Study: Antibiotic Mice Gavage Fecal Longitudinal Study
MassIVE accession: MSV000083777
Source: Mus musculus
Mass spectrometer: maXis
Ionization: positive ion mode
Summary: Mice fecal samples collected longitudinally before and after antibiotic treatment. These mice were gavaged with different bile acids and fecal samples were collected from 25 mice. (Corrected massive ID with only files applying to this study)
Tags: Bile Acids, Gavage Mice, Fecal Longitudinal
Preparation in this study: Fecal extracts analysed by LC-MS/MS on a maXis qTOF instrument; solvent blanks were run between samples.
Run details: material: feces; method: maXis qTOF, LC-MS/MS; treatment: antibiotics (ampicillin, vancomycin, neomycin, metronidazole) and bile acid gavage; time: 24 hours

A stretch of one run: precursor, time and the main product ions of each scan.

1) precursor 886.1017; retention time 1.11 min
# Product m/z | RelativeIntensity %
138.053 | 6
139.032 | 4
145.049 | 5
149.039 | 4
163.059 | 7
168.065 | 4
185.050 | 4
204.087 | 6
265.077 | 100
267.081 | 10
321.162 | 5
362.013 | 4
599.988 | 5
643.531 | 4
644.011 | 12
645.018 | 5
645.964 | 4
882.832 | 4

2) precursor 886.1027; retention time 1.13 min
# Product m/z | RelativeIntensity %
139.030 | 4
149.033 | 7
168.030 | 4
265.079 | 100
266.093 | 6
267.046 | 5
267.077 | 12
282.139 | 5
363.137 | 7
421.142 | 5
644.009 | 25
651.313 | 6
869.633 | 5

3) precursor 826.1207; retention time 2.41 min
# Product m/z | RelativeIntensity %
126.057 | 4
138.058 | 7
188.069 | 73
189.074 | 8
204.086 | 6
205.098 | 38
206.105 | 4
274.091 | 7
366.132 | 5
622.031 | 100
623.033 | 17

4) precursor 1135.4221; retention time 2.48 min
# Product m/z | RelativeIntensity %
167.036 | 6
204.086 | 38
256.077 | 6
274.051 | 7
274.090 | 100
275.097 | 18
292.102 | 90
293.104 | 8
366.140 | 72
367.146 | 21
454.157 | 12
528.196 | 6
657.143 | 5
657.238 | 52
658.235 | 22
893.331 | 4
1077.427 | 5
1078.455 | 5

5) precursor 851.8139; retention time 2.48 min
# Product m/z | RelativeIntensity %
126.059 | 10
167.038 | 14
168.065 | 16
186.075 | 15
197.043 | 12
204.086 | 70
214.073 | 8
229.159 | 27
256.079 | 19
274.055 | 10
274.090 | 100
275.097 | 12
276.087 | 8
292.100 | 74
293.102 | 12
366.136 | 81
367.140 | 20
657.242 | 14

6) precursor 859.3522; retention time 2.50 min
# Product m/z | RelativeIntensity %
138.055 | 8
145.050 | 12
163.059 | 56
167.031 | 8
168.063 | 12
173.093 | 21
186.080 | 9
204.084 | 100
205.088 | 12
274.089 | 17
292.101 | 15
325.109 | 11
366.138 | 42
367.138 | 8
528.191 | 9
532.262 | 10
704.351 | 31
705.345 | 15

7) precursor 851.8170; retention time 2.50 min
# Product m/z | RelativeIntensity %
138.057 | 8
167.033 | 7
168.065 | 7
197.043 | 6
204.087 | 50
215.059 | 8
229.154 | 27
230.158 | 5
231.173 | 10
232.176 | 6
274.093 | 100
275.086 | 6
292.099 | 25
366.137 | 41
528.206 | 7
657.229 | 9
671.212 | 5
690.270 | 5

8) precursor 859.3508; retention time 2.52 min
# Product m/z | RelativeIntensity %
127.039 | 9
163.060 | 41
168.064 | 7
173.092 | 22
204.086 | 100
205.091 | 9
274.139 | 11
325.116 | 13
366.139 | 51
454.214 | 10
501.267 | 9
528.192 | 18
532.263 | 9
535.241 | 6
690.245 | 9
704.347 | 72
705.350 | 20
706.354 | 7

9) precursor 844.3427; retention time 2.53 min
# Product m/z | RelativeIntensity %
145.051 | 16
163.061 | 41
168.063 | 10
204.084 | 100
205.089 | 20
325.112 | 16
366.129 | 29
367.141 | 13
454.214 | 13
501.273 | 9
528.180 | 12
528.214 | 9
532.254 | 11
535.233 | 10
616.768 | 11
704.347 | 64
705.352 | 20
706.361 | 15

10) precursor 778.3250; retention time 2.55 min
# Product m/z | RelativeIntensity %
126.055 | 7
127.038 | 5
138.055 | 11
145.048 | 11
163.059 | 25
168.064 | 8
173.090 | 27
186.074 | 8
204.086 | 100
205.092 | 7
274.136 | 13
325.111 | 4
366.139 | 23
431.210 | 8
528.187 | 4
532.260 | 13
704.349 | 39
705.355 | 9

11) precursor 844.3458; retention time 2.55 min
# Product m/z | RelativeIntensity %
163.059 | 31
173.091 | 36
186.069 | 11
204.085 | 100
205.088 | 18
274.141 | 13
295.106 | 8
325.110 | 20
366.140 | 29
367.140 | 9
454.219 | 13
501.267 | 15
528.198 | 10
532.267 | 11
535.254 | 8
690.255 | 15
704.352 | 57
705.348 | 11

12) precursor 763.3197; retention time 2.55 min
# Product m/z | RelativeIntensity %
126.057 | 6
138.054 | 6
145.049 | 11
163.059 | 24
164.063 | 6
168.065 | 16
173.093 | 38
186.075 | 17
204.086 | 100
205.088 | 10
274.137 | 7
295.105 | 8
366.138 | 19
431.213 | 14
501.272 | 14
532.266 | 15
704.345 | 26
705.349 | 11

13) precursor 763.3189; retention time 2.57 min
# Product m/z | RelativeIntensity %
163.059 | 31
168.065 | 14
173.092 | 18
186.076 | 11
204.087 | 100
205.091 | 11
206.096 | 6
274.138 | 7
295.103 | 5
324.135 | 6
325.113 | 6
366.140 | 15
454.216 | 10
501.267 | 7
532.265 | 7
533.260 | 6
704.346 | 33
705.358 | 7

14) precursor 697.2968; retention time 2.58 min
# Product m/z | RelativeIntensity %
138.053 | 10
145.049 | 10
163.061 | 13
168.065 | 13
173.091 | 27
174.088 | 11
186.073 | 10
204.087 | 100
274.141 | 18
279.105 | 10
298.074 | 12
316.073 | 19
324.141 | 62
329.178 | 9
352.098 | 19
366.138 | 12
368.126 | 34
501.271 | 12

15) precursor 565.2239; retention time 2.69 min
# Product m/z | RelativeIntensity %
82.067 | 3
134.096 | 100
135.097 | 12
145.046 | 4
173.086 | 3
178.088 | 3
197.126 | 24
223.109 | 10
236.092 | 4
265.118 | 6
267.114 | 4
305.142 | 3
331.124 | 3
349.141 | 7
367.154 | 7
385.158 | 19
386.163 | 4
403.168 | 5

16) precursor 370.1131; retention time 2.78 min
# Product m/z | RelativeIntensity %
85.030 | 4
87.026 | 5
97.031 | 4
106.065 | 17
114.035 | 4
116.052 | 5
128.050 | 5
132.083 | 11
134.060 | 4
148.075 | 4
160.044 | 16
162.055 | 100
163.057 | 8
164.060 | 3
174.058 | 7
196.068 | 4
204.062 | 5
216.084 | 10

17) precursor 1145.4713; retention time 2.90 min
# Product m/z | RelativeIntensity %
109.030 | 8
185.077 | 7
204.085 | 14
233.150 | 21
265.110 | 8
297.100 | 9
366.140 | 18
461.241 | 8
497.159 | 10
497.261 | 100
498.260 | 29
659.316 | 21
660.313 | 13
821.316 | 8
821.365 | 35
822.346 | 13
983.435 | 9
1145.475 | 13

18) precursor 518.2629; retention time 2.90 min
# Product m/z | RelativeIntensity %
116.071 | 7
124.041 | 9
146.062 | 10
151.041 | 7
155.122 | 7
162.059 | 7
167.107 | 7
170.066 | 9
173.097 | 7
181.099 | 25
182.093 | 10
209.091 | 63
213.122 | 100
214.125 | 13
257.095 | 8
307.122 | 9
310.152 | 8
310.179 | 21

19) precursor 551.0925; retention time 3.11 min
# Product m/z | RelativeIntensity %
106.065 | 100
146.063 | 10
160.042 | 34
173.071 | 11
191.082 | 66
192.086 | 14
201.065 | 40
249.068 | 38
259.071 | 29
267.077 | 25
277.063 | 22
278.050 | 24
287.084 | 10
295.072 | 13
312.102 | 56
313.104 | 19
333.089 | 95
334.090 | 17

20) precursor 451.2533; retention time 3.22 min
# Product m/z | RelativeIntensity %
86.098 | 42
129.100 | 16
130.088 | 15
147.109 | 11
157.134 | 100
158.136 | 11
177.056 | 19
185.129 | 62
208.065 | 11
215.135 | 14
240.093 | 11
258.108 | 14
258.147 | 17
276.153 | 26
311.132 | 30
313.194 | 11
329.146 | 33
442.235 | 15

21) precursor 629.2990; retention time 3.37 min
# Product m/z | RelativeIntensity %
116.069 | 13
171.117 | 4
177.052 | 7
181.095 | 5
195.115 | 5
203.105 | 4
207.063 | 4
209.091 | 6
213.121 | 100
214.124 | 13
215.142 | 7
229.078 | 7
230.120 | 7
260.088 | 5
272.162 | 6
347.132 | 8
460.212 | 5
627.300 | 5

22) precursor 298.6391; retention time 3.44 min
# Product m/z | RelativeIntensity %
95.059 | 6
110.072 | 79
111.078 | 7
117.035 | 7
120.084 | 8
134.096 | 7
136.070 | 8
137.058 | 8
140.060 | 7
145.028 | 74
146.033 | 8
151.074 | 16
156.079 | 18
163.041 | 7
166.059 | 8
177.056 | 100
178.057 | 15
251.146 | 13

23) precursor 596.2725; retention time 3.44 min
# Product m/z | RelativeIntensity %
110.071 | 19
145.029 | 12
156.076 | 65
157.081 | 9
167.072 | 9
177.054 | 100
180.073 | 7
185.078 | 7
205.086 | 9
235.102 | 15
265.153 | 33
266.156 | 9
291.131 | 10
409.091 | 11
421.098 | 8
439.101 | 13
441.200 | 9
511.123 | 9

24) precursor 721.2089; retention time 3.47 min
# Product m/z | RelativeIntensity %
126.021 | 6
127.039 | 11
146.062 | 13
147.042 | 7
147.079 | 8
162.055 | 75
169.073 | 7
190.051 | 100
208.061 | 60
209.063 | 10
222.087 | 11
270.079 | 6
280.075 | 7
284.197 | 7
334.091 | 22
335.088 | 10
352.098 | 7
493.274 | 11

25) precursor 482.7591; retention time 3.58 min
# Product m/z | RelativeIntensity %
149.062 | 16
167.071 | 7
175.117 | 11
177.055 | 12
185.091 | 9
187.145 | 100
188.144 | 11
203.063 | 8
209.078 | 15
210.087 | 8
215.139 | 43
220.105 | 7
230.138 | 6
292.207 | 11
308.199 | 9
322.213 | 8
396.204 | 8
425.211 | 15

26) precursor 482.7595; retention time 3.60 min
# Product m/z | RelativeIntensity %
163.041 | 11
177.055 | 100
187.143 | 54
188.148 | 8
197.127 | 8
209.083 | 15
213.086 | 9
215.137 | 20
216.144 | 9
220.095 | 33
226.120 | 10
234.112 | 18
291.175 | 15
292.204 | 7
305.184 | 11
308.196 | 54
322.211 | 30
323.214 | 8

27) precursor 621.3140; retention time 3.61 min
# Product m/z | RelativeIntensity %
116.071 | 10
177.053 | 12
213.125 | 11
263.137 | 30
265.152 | 13
295.162 | 23
323.160 | 10
331.949 | 12
351.958 | 9
393.970 | 18
415.972 | 13
440.217 | 10
455.985 | 12
475.996 | 25
477.988 | 50
540.003 | 100
541.003 | 9
558.015 | 25

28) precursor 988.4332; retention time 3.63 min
# Product m/z | RelativeIntensity %
160.043 | 25
263.136 | 44
293.147 | 12
323.157 | 11
359.174 | 19
377.191 | 15
470.222 | 20
477.276 | 11
506.249 | 14
524.253 | 13
555.287 | 31
585.294 | 74
586.297 | 14
603.302 | 15
621.314 | 81
622.321 | 38
639.321 | 100
640.327 | 28

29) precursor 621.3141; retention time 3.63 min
# Product m/z | RelativeIntensity %
116.071 | 15
120.082 | 12
177.053 | 56
220.116 | 14
263.138 | 44
264.142 | 11
265.158 | 15
295.162 | 41
313.171 | 12
323.160 | 20
393.969 | 21
415.971 | 13
455.987 | 16
476.001 | 17
477.989 | 53
540.009 | 100
541.008 | 13
558.019 | 34

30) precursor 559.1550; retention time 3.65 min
# Product m/z | RelativeIntensity %
146.062 | 5
162.055 | 100
163.059 | 8
177.056 | 5
190.049 | 31
191.051 | 7
208.061 | 27
269.148 | 4
297.143 | 4
334.091 | 4

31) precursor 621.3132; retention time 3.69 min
# Product m/z | RelativeIntensity %
116.072 | 18
177.052 | 17
263.142 | 31
265.159 | 17
293.145 | 11
295.165 | 18
313.175 | 11
331.956 | 14
351.962 | 13
393.970 | 16
413.975 | 15
415.973 | 18
455.984 | 23
475.993 | 27
477.991 | 45
478.982 | 10
540.005 | 100
558.015 | 31

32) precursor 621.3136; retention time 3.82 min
# Product m/z | RelativeIntensity %
145.028 | 15
177.054 | 100
178.058 | 55
179.062 | 12
244.124 | 6
263.136 | 12
265.153 | 12
345.167 | 5
351.959 | 7
393.972 | 9
415.973 | 6
442.195 | 5
455.988 | 9
475.992 | 8
477.988 | 21
540.008 | 39
541.016 | 5
558.014 | 13

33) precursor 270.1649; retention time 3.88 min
# Product m/z | RelativeIntensity %
84.083 | 9
91.057 | 10
112.113 | 29
117.034 | 6
119.048 | 34
120.055 | 5
133.059 | 8
135.045 | 8
147.045 | 100
148.050 | 11
150.068 | 15
151.084 | 5
152.080 | 7
155.117 | 22
163.074 | 16
191.070 | 72
204.099 | 16
248.131 | 9

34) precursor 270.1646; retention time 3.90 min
# Product m/z | RelativeIntensity %
91.056 | 7
103.059 | 4
112.112 | 11
119.051 | 34
129.137 | 3
147.044 | 100
148.051 | 11
149.055 | 4
150.070 | 8
151.073 | 11
155.119 | 26
163.074 | 14
165.087 | 5
188.145 | 4
191.070 | 50
192.070 | 4
204.103 | 4
212.178 | 5

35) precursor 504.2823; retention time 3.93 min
# Product m/z | RelativeIntensity %
146.060 | 9
147.040 | 7
162.051 | 9
177.053 | 9
194.038 | 7
197.081 | 7
215.139 | 14
228.047 | 100
256.033 | 13
331.070 | 20
332.074 | 8
359.250 | 11
372.272 | 8
401.252 | 18
416.265 | 29
417.258 | 15
462.280 | 14
504.286 | 22

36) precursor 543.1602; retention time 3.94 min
# Product m/z | RelativeIntensity %
109.029 | 6
146.061 | 100
147.043 | 7
147.065 | 13
155.116 | 8
162.054 | 27
174.054 | 27
177.053 | 7
190.050 | 9
191.069 | 6
192.067 | 22
193.068 | 4
199.043 | 4
208.054 | 8
208.075 | 4
287.145 | 5
318.095 | 4
463.182 | 6

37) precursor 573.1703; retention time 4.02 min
# Product m/z | RelativeIntensity %
120.081 | 9
136.077 | 6
147.045 | 22
159.095 | 5
162.056 | 100
163.060 | 8
175.042 | 38
177.053 | 10
178.059 | 7
184.073 | 5
190.052 | 35
207.066 | 62
208.065 | 6
215.135 | 5
222.075 | 13
248.088 | 6
263.138 | 11
283.125 | 6

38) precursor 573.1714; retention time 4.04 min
# Product m/z | RelativeIntensity %
109.017 | 7
126.023 | 8
145.030 | 8
145.050 | 8
162.055 | 100
163.059 | 11
175.037 | 22
177.054 | 7
184.068 | 8
187.146 | 6
190.050 | 33
191.056 | 6
207.064 | 43
208.058 | 12
209.064 | 6
222.077 | 14
245.139 | 7
334.096 | 6

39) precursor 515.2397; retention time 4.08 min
# Product m/z | RelativeIntensity %
119.053 | 8
126.024 | 7
134.039 | 5
145.029 | 32
145.069 | 4
146.028 | 4
147.044 | 5
162.056 | 13
177.055 | 100
178.057 | 16
204.101 | 8
208.063 | 5
222.151 | 5
225.105 | 4
248.127 | 5
271.058 | 31
319.240 | 4
339.184 | 9

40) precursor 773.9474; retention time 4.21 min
# Product m/z | RelativeIntensity %
126.020 | 5
337.254 | 3
355.264 | 3
462.265 | 20
463.271 | 6
480.276 | 100
481.278 | 28
482.280 | 8
498.286 | 23
499.290 | 9
516.297 | 6

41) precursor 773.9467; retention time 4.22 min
# Product m/z | RelativeIntensity %
126.024 | 4
355.262 | 3
462.266 | 20
463.274 | 6
480.278 | 100
481.280 | 32
482.282 | 8
498.289 | 21
499.292 | 6
516.297 | 10

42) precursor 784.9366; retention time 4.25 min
# Product m/z | RelativeIntensity %
146.063 | 6
310.175 | 6
462.268 | 25
463.272 | 6
478.260 | 7
480.275 | 100
481.279 | 32
482.268 | 13
498.292 | 12
499.286 | 5
516.308 | 6
517.298 | 7
520.293 | 5
532.301 | 7
538.278 | 49
539.283 | 21
540.285 | 8
641.356 | 5

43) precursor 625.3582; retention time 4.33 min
# Product m/z | RelativeIntensity %
393.962 | 6
476.000 | 4
477.990 | 9
540.006 | 16
558.012 | 5
622.029 | 100
623.035 | 28

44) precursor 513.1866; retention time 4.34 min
# Product m/z | RelativeIntensity %
126.022 | 40
145.028 | 20
146.034 | 6
147.117 | 6
159.113 | 8
177.054 | 100
178.057 | 13
208.061 | 8
209.132 | 8
213.161 | 9
227.140 | 10
227.177 | 9
243.170 | 5
319.243 | 8
335.235 | 11
337.253 | 17
353.244 | 6
462.268 | 16

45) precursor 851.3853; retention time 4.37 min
# Product m/z | RelativeIntensity %
145.024 | 5
147.043 | 8
177.053 | 100
178.053 | 10
207.061 | 6
208.066 | 4
218.118 | 4
235.142 | 17
236.144 | 6
248.123 | 6
261.122 | 6
265.154 | 83
266.157 | 7
291.133 | 12
411.193 | 60
412.196 | 17
441.200 | 59
442.201 | 17

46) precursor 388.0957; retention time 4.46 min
# Product m/z | RelativeIntensity %
99.047 | 5
109.058 | 6
129.071 | 5
144.079 | 15
147.043 | 33
182.057 | 15
194.057 | 6
200.051 | 5
212.072 | 5
226.999 | 5
227.987 | 5
228.046 | 100
229.049 | 12
233.055 | 6
251.065 | 5
256.039 | 5
272.155 | 5
295.036 | 5

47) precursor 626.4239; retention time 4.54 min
# Product m/z | RelativeIntensity %
163.094 | 6
177.050 | 5
180.086 | 5
185.127 | 5
207.067 | 6
208.057 | 7
209.080 | 9
216.130 | 8
227.180 | 7
235.172 | 6
299.212 | 6
463.277 | 5
540.964 | 5
541.010 | 22
559.009 | 7
623.038 | 100
624.029 | 34
626.433 | 7

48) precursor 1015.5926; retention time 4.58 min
# Product m/z | RelativeIntensity %
207.065 | 14
316.081 | 8
337.261 | 8
462.268 | 100
463.266 | 30
464.263 | 9
480.283 | 49
481.278 | 25
482.233 | 9
482.287 | 13
489.307 | 17
498.226 | 10
498.298 | 36
499.300 | 19
516.299 | 25
517.304 | 10
518.303 | 9
538.295 | 8

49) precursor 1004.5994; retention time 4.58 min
# Product m/z | RelativeIntensity %
146.061 | 8
207.067 | 11
229.153 | 39
261.158 | 14
300.085 | 8
329.221 | 8
352.094 | 9
374.243 | 78
375.241 | 13
462.262 | 24
464.265 | 9
480.291 | 13
489.308 | 100
490.311 | 28
491.312 | 8
498.296 | 9
516.313 | 9
538.284 | 8

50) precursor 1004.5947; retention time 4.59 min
# Product m/z | RelativeIntensity %
162.057 | 7
207.062 | 9
229.154 | 18
261.161 | 22
352.102 | 13
374.245 | 57
375.245 | 8
406.237 | 8
462.265 | 18
463.271 | 7
480.254 | 6
489.307 | 100
490.311 | 25
498.287 | 16
499.289 | 6
511.294 | 10
516.292 | 13
538.291 | 9

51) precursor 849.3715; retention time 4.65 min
# Product m/z | RelativeIntensity %
147.045 | 13
169.092 | 11
177.053 | 88
178.058 | 16
282.177 | 16
323.089 | 45
324.091 | 12
411.189 | 18
413.279 | 43
437.173 | 12
439.187 | 100
440.188 | 28
585.224 | 43
586.221 | 14
587.227 | 14
615.241 | 30
616.235 | 12
721.381 | 10

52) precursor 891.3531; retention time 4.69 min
# Product m/z | RelativeIntensity %
167.075 | 7
177.053 | 100
181.051 | 17
186.090 | 7
235.092 | 17
291.136 | 54
292.137 | 19
381.142 | 14
387.145 | 13
413.117 | 12
415.139 | 9
439.190 | 14
455.188 | 8
579.176 | 8
580.195 | 8
581.188 | 11
609.198 | 8
661.279 | 10

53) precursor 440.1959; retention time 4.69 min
# Product m/z | RelativeIntensity %
130.050 | 5
145.030 | 20
147.043 | 5
147.113 | 4
177.055 | 100
178.056 | 13
189.081 | 5
203.108 | 3
204.104 | 3
222.136 | 3
245.151 | 4
256.068 | 3
265.153 | 18
301.180 | 7
319.194 | 13
320.193 | 4
324.096 | 3
422.156 | 5

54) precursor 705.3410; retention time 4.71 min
# Product m/z | RelativeIntensity %
126.022 | 24
159.117 | 5
162.054 | 25
177.054 | 7
190.049 | 36
191.052 | 5
197.077 | 10
207.067 | 7
208.060 | 100
209.064 | 12
226.112 | 5
263.138 | 8
329.072 | 5
331.084 | 6
373.272 | 5
462.263 | 24
480.277 | 17
577.230 | 5

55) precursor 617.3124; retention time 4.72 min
# Product m/z | RelativeIntensity %
147.046 | 21
177.048 | 9
204.102 | 24
207.112 | 20
235.105 | 24
275.173 | 21
276.179 | 9
334.177 | 10
337.104 | 26
355.116 | 7
438.232 | 14
439.242 | 11
450.237 | 36
451.238 | 11
468.249 | 100
469.252 | 48
470.248 | 13
615.286 | 8

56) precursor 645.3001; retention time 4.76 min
# Product m/z | RelativeIntensity %
147.044 | 25
177.054 | 100
181.052 | 17
191.071 | 22
204.099 | 27
234.112 | 45
305.183 | 16
322.212 | 30
395.288 | 10
413.304 | 16
450.242 | 17
468.251 | 45
469.249 | 11
480.247 | 18
498.258 | 58
499.267 | 24
571.325 | 11
589.322 | 12

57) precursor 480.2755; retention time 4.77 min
# Product m/z | RelativeIntensity %
113.022 | 3
126.021 | 9
141.017 | 7
149.137 | 3
151.075 | 100
173.093 | 3
174.063 | 3
175.073 | 21
177.098 | 8
184.074 | 13
189.093 | 4
191.106 | 29
203.108 | 3
217.086 | 11
247.103 | 15
261.186 | 4
271.165 | 3
289.183 | 7

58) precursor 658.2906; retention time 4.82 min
# Product m/z | RelativeIntensity %
120.084 | 9
126.022 | 29
151.075 | 100
152.079 | 9
175.076 | 15
177.052 | 16
177.092 | 22
189.161 | 12
191.107 | 65
192.112 | 16
205.125 | 36
217.090 | 18
219.179 | 18
332.185 | 22
334.181 | 10
344.186 | 11
403.252 | 10
482.255 | 19

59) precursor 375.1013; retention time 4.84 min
# Product m/z | RelativeIntensity %
93.069 | 6
107.083 | 5
111.117 | 5
120.080 | 5
130.088 | 4
132.055 | 5
166.068 | 5
167.072 | 5
170.073 | 5
182.059 | 17
194.060 | 10
195.068 | 7
228.046 | 100
229.052 | 22
230.040 | 10
256.043 | 5
305.112 | 5
323.111 | 5

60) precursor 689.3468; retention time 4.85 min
# Product m/z | RelativeIntensity %
104.103 | 9
116.074 | 9
120.077 | 7
126.025 | 26
146.061 | 49
147.063 | 20
165.090 | 8
174.053 | 50
184.079 | 19
192.065 | 100
193.074 | 7
213.163 | 9
231.168 | 7
241.156 | 10
262.150 | 8
356.214 | 7
462.262 | 27
480.282 | 21
